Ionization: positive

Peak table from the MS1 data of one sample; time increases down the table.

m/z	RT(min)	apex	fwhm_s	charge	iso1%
186.980	13.54	5.0e1	45	-	-
658.280	13.54	2.5e1	5	-	-
616.407	13.55	4.2e1	9	-	-
640.280	13.55	3.5e1	4	-	-
383.256	13.55	2.3e1	7	-	-
391.284	13.56	3.2e1	6	-	-
599.402	13.57	3.3e1	8	-	-
244.883	13.57	2.7e1	11	-	-
599.413	13.58	3.4e1	7	-	-
524.377	13.59	3.1e1	7	-	-
657.291	13.60	4.1e1	8	1	50
614.479	13.60	2.6e1	8	-	-
732.564	13.61	4.7e1	12	-	-
634.409	13.61	3.6e1	8	1	53
142.991	13.61	3.2e1	6	-	-
608.266	13.61	3.0e1	13	-	-
617.416	13.62	3.2e1	8	-	-
284.908	13.63	3.4e1	15	-	-
142.986	13.64	3.9e1	3	-	-
102.128	13.64	3.6e1	47	-	-
223.987	13.64	3.5e1	6	-	-
238.200	13.64	2.4e1	5	-	-
524.366	13.66	2.6e1	14	-	-
313.899	13.66	2.5e1	14	-	-
757.475	13.67	2.6e1	8	-	-
139.987	13.68	6.2e1	41	-	-
607.255	13.68	6.1e1	15	-	-
141.981	13.72	3.9e1	11	-	-
757.468	13.74	2.6e1	6	-	-
223.985	13.75	3.4e1	10	-	-
608.249	13.76	2.5e1	4	-	-
144.985	13.76	2.4e1	7	-	-
607.262	13.78	5.0e1	5	-	-
108.906	13.78	3.2e1	12	-	-
106.909	13.78	2.7e1	5	-	-
113.012	13.79	2.4e1	5	-	-
280.262	13.80	5.1e1	10	1	30
655.262	13.80	3.4e1	3	-	-
142.988	13.80	2.7e1	9	-	-
614.482	13.80	2.3e1	6	-	-
